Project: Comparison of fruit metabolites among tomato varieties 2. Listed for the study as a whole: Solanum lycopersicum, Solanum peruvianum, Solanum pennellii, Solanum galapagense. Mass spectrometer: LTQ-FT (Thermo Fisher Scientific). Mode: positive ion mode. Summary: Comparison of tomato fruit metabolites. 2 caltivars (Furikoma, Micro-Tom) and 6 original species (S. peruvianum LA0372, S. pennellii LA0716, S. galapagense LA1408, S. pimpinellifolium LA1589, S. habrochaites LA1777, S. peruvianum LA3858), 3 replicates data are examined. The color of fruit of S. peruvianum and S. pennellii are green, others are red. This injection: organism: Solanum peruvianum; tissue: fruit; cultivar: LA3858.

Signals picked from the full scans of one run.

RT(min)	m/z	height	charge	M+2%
16.48	300.202	2.0e4	-	-
16.48	376.045	7.0e3	-	-
16.51	343.102	3.6e4	-	-
16.51	377.036	7.8e3	-	-
16.53	609.301	4.9e3	-	-
16.56	416.064	4.0e4	-	-
16.56	266.232	2.8e4	-	-
16.56	198.185	1.3e4	-	-
16.56	522.181	1.2e4	-	-
16.59	378.044	6.7e3	-	-
16.62	291.180	2.0e4	-	-
16.62	239.212	1.3e4	-	-
16.65	810.377	1.2e4	-	-
16.67	441.322	7.2e4	-	-
16.67	455.347	4.3e4	-	-
16.67	413.301	2.2e4	-	-
16.67	1123.677	1.2e4	-	-
16.73	339.128	4.0e4	-	-
16.73	626.265	4.0e4	-	-
16.73	810.432	9.2e3	-	-
16.76	299.112	4.9e4	-	-
16.76	602.118	4.7e4	-	-
16.76	505.155	4.2e4	-	-
16.76	621.166	4.0e4	-	-
16.78	343.102	4.8e4	-	-
16.78	177.166	3.6e4	-	-
16.78	294.264	2.2e4	-	-
16.85	278.707	5.4e4	-	-
16.85	197.680	3.0e4	-	-
16.85	309.998	1.3e4	-	-
16.85	207.159	1.1e4	-	-
16.85	610.294	8.9e3	-	-
16.90	436.248	3.3e4	-	-
16.90	236.114	1.0e4	-	-
16.93	178.175	3.6e4	-	-
16.95	536.197	6.3e4	-	-
16.95	519.170	5.7e4	-	-
16.98	249.206	3.2e4	-	-
16.98	349.223	1.9e4	-	-
16.98	198.185	1.1e4	-	-
17.01	362.145	7.2e4	-	-
17.01	953.391	2.9e4	-	-
17.01	236.059	2.4e4	-	-
17.01	982.471	2.2e4	2	-
17.07	407.688	7.8e4	2	-
17.07	195.088	1.2e4	-	-
17.10	307.178	3.2e4	-	-
17.10	315.107	3.1e4	-	-
17.12	249.206	3.4e4	-	-
17.12	325.113	2.3e4	-	-
17.12	1123.674	1.3e4	-	-
17.12	198.185	1.0e4	-	-
17.15	551.270	3.2e4	-	-
17.17	549.246	3.9e4	-	-
17.17	810.381	1.1e4	-	-
17.17	220.100	5.4e3	-	-
17.20	689.229	7.6e4	-	-
17.20	536.197	3.0e4	-	-
17.20	953.391	2.2e4	-	-
17.24	362.145	6.4e4	-	-
17.24	345.121	3.9e4	-	-
17.24	810.396	1.6e4	-	-
17.27	540.604	5.1e3	-	-
17.32	379.038	5.0e4	-	-
17.32	249.206	3.2e4	-	-
17.32	810.935	9.6e3	-	-
17.35	294.264	2.1e4	-	-
17.38	142.097	5.5e4	-	-
17.38	373.113	1.6e4	-	-
17.38	324.207	9.3e3	-	-
17.38	610.295	6.8e3	-	-
17.42	377.041	5.2e4	-	-
17.42	379.038	4.8e4	-	-
17.44	142.097	5.7e4	-	-
17.44	198.185	1.5e4	-	-
17.47	431.118	8.0e4	-	-
17.47	236.183	3.5e4	-	-
17.47	812.417	7.1e3	-	-
17.50	344.134	6.0e4	-	-
17.50	327.107	5.2e4	-	-
17.50	143.118	1.3e4	-	-
17.53	190.050	1.9e4	-	-
17.53	239.212	1.4e4	-	-
17.56	487.186	3.9e4	-	-
17.59	343.102	3.2e4	-	-
17.59	457.155	2.8e4	-	-
17.59	810.381	1.3e4	-	-
17.59	1106.678	1.3e4	-	-
17.62	609.270	5.5e4	1	-
17.62	1106.928	2.2e4	-	-
17.62	1106.803	2.0e4	-	-
17.62	394.320	1.1e4	-	-
17.62	609.298	7.7e3	-	-
17.66	379.039	5.0e4	-	-
17.66	391.284	8.4e3	-	-
17.69	614.802	7.7e4	2	-
17.69	772.448	7.0e4	-	-
17.69	142.098	6.0e4	-	-
17.69	818.412	1.5e4	-	-
17.69	199.029	8.5e3	-	-
17.72	252.217	1.2e4	-	-
17.75	492.186	6.3e4	-	-
17.75	551.270	2.8e4	-	-
17.78	621.791	6.1e4	-	-
17.78	786.428	5.2e4	-	-
17.78	224.186	9.6e3	-	-
17.78	1123.680	8.7e3	-	-
17.81	615.241	3.8e4	-	-
17.81	1101.655	5.2e3	-	-
17.84	379.038	5.0e4	-	-
17.84	333.118	4.0e4	-	-
17.84	351.129	2.6e4	-	-
17.84	372.129	2.1e4	-	-
17.84	207.159	1.4e4	-	-
17.87	355.099	4.1e4	-	-
17.87	501.187	3.5e4	-	-
17.87	370.171	1.6e4	-	-
17.87	382.029	1.1e4	-	-
17.87	1139.653	7.8e3	-	-
17.90	236.184	4.8e4	-	-
17.96	142.098	5.6e4	-	-
17.96	629.257	4.4e4	-	-
17.96	266.233	2.8e4	-	-
17.99	423.150	1.8e4	-	-
18.02	374.145	7.2e4	-	-
18.02	467.755	5.1e4	-	-
18.02	549.255	2.8e4	-	-
18.05	492.187	4.5e4	-	-
18.05	610.274	1.8e4	-	-
18.08	818.914	1.2e4	-	-
18.11	457.156	5.2e4	-	-
18.11	533.766	4.6e4	2	-
18.11	610.384	3.9e4	-	-
18.11	199.029	1.1e4	-	-
18.15	236.184	4.0e4	-	-
18.15	949.263	2.5e4	-	-
18.15	810.898	1.8e4	-	-
18.18	1118.722	2.0e4	-	-
18.21	198.185	1.5e4	-	-
18.27	1138.566	6.8e4	-	-
18.27	569.786	3.9e4	-	-
18.27	195.088	1.8e4	-	-
18.27	612.208	1.1e4	-	-
18.31	492.186	4.1e4	-	-
18.31	725.338	2.5e4	-	-
18.31	357.118	2.3e4	-	-
18.31	430.190	2.0e4	-	-
18.31	1119.728	1.4e4	-	-
18.31	462.139	1.3e4	-	-
18.34	377.042	5.5e4	-	-
18.34	249.206	3.1e4	-	-
18.37	142.097	6.4e4	1	-
18.37	365.181	2.4e4	-	-
18.37	376.045	9.8e3	-	-
18.44	457.157	7.8e4	-	-
18.44	652.408	6.1e4	-	-
18.44	619.210	2.2e4	-	-
18.44	457.150	1.1e4	-	-
18.47	540.766	7.2e4	-	-
18.47	624.376	6.9e4	-	-
18.47	379.039	4.1e4	-	-
18.47	519.171	2.5e4	-	-
18.47	464.209	1.3e4	-	-
18.51	325.113	5.1e4	-	-
18.51	381.036	1.8e4	-	-
18.51	1495.762	1.6e4	-	-
18.54	462.191	4.0e4	-	-
18.54	266.233	3.0e4	-	-
18.54	376.042	2.2e4	-	-
18.54	224.186	1.4e4	-	-
18.54	541.281	1.3e4	-	-
18.57	225.149	3.4e4	-	-
18.57	469.354	2.1e4	-	-
18.57	634.291	1.3e4	-	-
18.57	810.884	8.5e3	-	-
18.60	462.161	1.9e4	-	-
18.60	610.214	1.1e4	-	-
18.63	236.092	5.1e4	-	-
18.63	374.145	4.1e4	-	-
18.63	357.118	4.0e4	-	-
18.63	207.159	1.2e4	-	-
18.66	536.228	6.1e4	-	-
18.66	195.065	3.6e4	-	-
18.66	249.206	3.2e4	-	-
18.66	1118.727	1.8e4	-	-
18.70	1138.691	1.5e4	-	-
18.70	610.297	6.7e3	-	-
18.72	462.191	3.6e4	-	-
18.72	391.284	9.2e3	-	-
18.75	540.756	7.1e4	2	-
18.75	549.279	5.2e4	-	-
18.75	459.739	3.4e4	-	-
18.75	619.209	2.3e4	-	-
18.75	457.150	2.1e4	-	-
18.75	295.103	1.9e4	-	-
18.75	195.088	1.6e4	-	-
18.75	1138.814	1.4e4	-	-
18.75	711.346	1.4e4	-	-
18.75	324.207	1.2e4	-	-
18.75	199.030	9.6e3	-	-
18.75	207.159	7.6e3	-	-
18.78	542.290	3.3e4	-	-
18.78	533.767	2.7e4	2	-
18.78	610.385	2.1e4	-	-
18.78	810.898	1.7e4	-	-
18.78	462.183	9.3e3	-	-
18.81	668.403	6.9e4	-	-
18.81	462.191	4.5e4	-	-
18.81	308.001	1.6e4	-	-
18.81	810.436	8.9e3	2	-
18.84	540.612	4.3e4	3	-
18.86	536.219	3.9e4	-	-
18.86	1135.316	1.6e4	-	-
18.89	693.352	7.0e4	1	-
18.89	142.098	5.9e4	-	-
18.89	249.206	3.2e4	-	-
18.89	548.764	1.8e4	-	-
18.89	382.029	1.1e4	-	-
18.92	723.826	6.0e4	-	-
18.92	990.494	4.8e4	1	-
18.92	470.159	2.7e4	-	-
18.92	239.212	1.1e4	-	-
19.04	1066.556	6.1e4	-	-
19.04	478.174	5.5e4	-	-
19.06	610.401	6.7e4	-	-
19.12	1098.544	7.5e4	1	-
19.15	933.272	5.3e4	1	-
19.15	415.125	3.6e4	-	-
19.18	1101.704	2.2e4	-	-
19.21	811.923	3.1e4	-	-
19.24	389.218	6.7e4	-	-
19.24	846.452	6.3e4	-	-
19.24	651.805	6.2e4	-	-
19.24	236.184	5.9e4	-	-
19.24	266.233	2.8e4	-	-
19.24	294.264	2.4e4	-	-
19.24	378.041	1.6e4	-	-
19.24	377.037	1.0e4	-	-
19.28	732.338	3.7e4	2	-
19.41	540.614	3.7e4	-	-
19.41	1366.128	3.1e4	-	-
19.44	1285.489	4.3e4	-	-
19.44	643.788	2.9e4	-	-
19.50	826.428	7.8e4	1	-
19.50	1050.561	7.4e4	-	-
19.50	1283.596	6.1e4	-	-
19.50	1284.105	4.1e4	-	-
19.53	540.767	6.8e4	2	-
19.53	295.103	6.0e4	-	-
19.53	1277.544	5.9e4	2	-
19.53	1080.536	3.9e4	-	-
19.56	624.379	5.6e4	-	-
19.56	828.403	3.5e4	-	-
19.59	610.401	3.5e4	-	-
19.69	563.283	6.8e4	-	-
19.69	1122.548	5.7e4	-	-
19.69	857.877	5.2e4	-	-
19.72	468.764	4.4e4	-	-
19.72	857.042	3.4e4	-	-
19.72	1285.717	2.9e4	3	-
19.72	376.046	2.3e4	-	-
19.75	803.389	8.1e4	3	-
19.75	576.780	7.6e4	-	-
19.75	810.408	5.5e4	-	-
19.75	828.468	5.2e4	1	-
19.78	524.773	5.2e4	-	-
19.82	668.396	4.9e4	-	-
19.85	377.043	3.2e4	-	-
19.89	562.774	3.4e4	-	-
19.92	325.115	7.4e4	-	-
19.92	976.501	6.3e4	-	-
19.92	1124.540	4.1e4	1	-
19.95	668.383	1.9e4	-	-
20.08	1050.637	5.3e4	1	-
20.08	445.252	3.4e4	-	-
20.08	457.166	2.9e4	-	-
20.11	457.149	4.9e4	-	-
20.11	619.205	4.2e4	-	-
20.14	458.161	8.0e4	-	-
20.23	624.364	3.9e4	-	-
20.26	142.098	7.3e4	-	-
20.26	249.207	3.2e4	-	-
20.33	532.770	2.7e4	-	-
20.40	539.760	6.8e4	-	-
20.40	252.087	5.0e4	-	-
20.40	622.362	4.1e4	-	-
20.40	563.798	2.7e4	-	-
20.43	562.289	6.9e4	-	-
20.43	295.103	3.9e4	-	-
20.43	487.169	1.8e4	-	-
20.43	541.283	1.2e4	-	-
20.46	379.040	4.8e4	-	-
20.46	563.784	3.7e4	-	-
20.46	611.291	2.1e4	-	-
20.49	571.293	4.1e4	-	-
20.55	1050.511	4.3e4	-	-
20.55	594.389	4.2e4	-	-
20.58	480.747	7.7e4	-	-
20.58	667.375	4.3e4	-	-
20.62	1116.068	8.1e4	-	-
20.62	682.425	7.5e4	-	-
20.62	563.272	2.8e4	-	-
20.65	490.352	7.6e4	-	-
20.65	720.716	7.5e4	-	-
20.68	325.115	8.1e4	-	-
20.68	1495.764	5.0e4	-	-
20.70	394.315	3.2e4	-	-
20.73	142.098	7.7e4	-	-
20.76	142.098	7.8e4	-	-
20.76	993.496	4.5e4	-	-
20.76	669.407	3.9e4	-	-
20.76	462.192	2.8e4	-	-
20.83	540.614	3.4e4	-	-
20.83	249.207	2.9e4	-	-
20.86	266.233	2.9e4	-	-
20.86	810.396	1.3e4	-	-
20.89	828.439	6.9e4	-	-
20.92	829.453	6.4e4	-	-
20.92	666.420	3.7e4	-	-
20.95	394.334	5.7e4	-	-
20.95	380.028	2.4e4	-	-
20.95	480.737	2.3e4	-	-
20.99	504.332	5.5e4	-	-
20.99	1122.459	4.9e4	1	-
20.99	723.818	2.7e4	-	-
21.05	1359.585	1.5e4	-	-
21.08	522.251	6.5e4	-	-
21.08	492.188	5.3e4	-	-
21.08	236.184	5.2e4	-	-
21.08	903.501	3.4e4	-	-
21.11	724.823	5.5e4	-	-
21.11	379.040	4.7e4	-	-
21.11	715.817	3.3e4	2	-
21.11	266.233	3.1e4	-	-
21.14	1077.541	4.0e4	2	-
21.21	377.042	4.7e4	-	-
21.21	605.281	4.5e4	-	-
21.21	753.403	4.3e4	-	-
21.21	535.148	2.9e4	-	-
21.21	1187.579	1.6e4	-	-
21.24	443.156	4.1e4	-	-
21.27	142.098	6.8e4	-	-
21.30	609.293	1.8e4	-	-
21.30	253.090	1.5e4	-	-
21.30	1118.730	1.5e4	-	-
21.30	207.159	1.3e4	-	-
21.32	1044.542	6.8e4	-	-
21.32	448.206	4.4e4	-	-
21.32	445.172	2.6e4	-	-
21.32	239.212	1.8e4	-	-
21.32	1495.754	1.6e4	-	-
21.35	1115.045	2.4e4	-	-
21.38	266.233	3.3e4	-	-
21.38	1119.733	9.5e3	-	-
21.38	609.301	8.4e3	-	-
21.41	142.098	6.8e4	-	-
21.41	990.473	6.7e4	-	-
21.41	520.234	6.3e4	-	-
21.41	505.127	6.1e4	-	-
21.41	1101.702	3.1e4	1	-
21.41	810.899	1.9e4	-	-
21.41	592.375	1.6e4	-	-
21.41	1009.265	1.6e4	-	-
21.41	520.223	8.6e3	-	-
21.44	1195.014	1.5e4	-	-
21.44	224.186	1.4e4	-	-
21.44	308.001	1.2e4	-	-
21.44	524.763	1.2e4	-	-
21.44	1048.502	1.1e4	1	-
21.48	1448.638	2.0e4	-	-
21.48	303.090	1.9e4	-	-
21.52	507.151	3.6e4	-	-
21.55	1077.539	6.1e4	2	-
21.55	916.495	4.9e4	1	-
21.55	608.417	4.2e4	1	-
21.55	540.613	4.1e4	-	-
21.55	294.264	2.2e4	-	-
21.55	813.228	2.2e4	-	-
21.55	1077.998	1.3e4	-	-
21.55	325.114	1.1e4	-	-
21.58	142.098	8.0e4	-	-
21.58	1064.569	6.3e4	-	-
21.58	1087.050	2.2e4	-	-
21.62	1106.545	5.4e4	2	-
21.62	249.206	3.0e4	-	-
21.62	414.195	2.4e4	-	-
21.62	446.190	1.4e4	-	-
21.62	1106.037	1.3e4	-	-
21.65	609.271	4.4e4	-	-
21.65	607.298	1.9e4	-	-
21.68	540.948	3.2e4	-	-
21.68	469.355	1.9e4	-	-
21.68	610.215	1.1e4	-	-
21.71	446.196	7.8e4	1	-
21.71	524.178	3.7e4	-	-
21.71	537.162	2.3e4	-	-
21.71	104.165	1.2e4	-	-
21.71	195.088	1.1e4	-	-
21.71	207.159	1.1e4	-	-
21.74	507.142	8.0e4	1	-
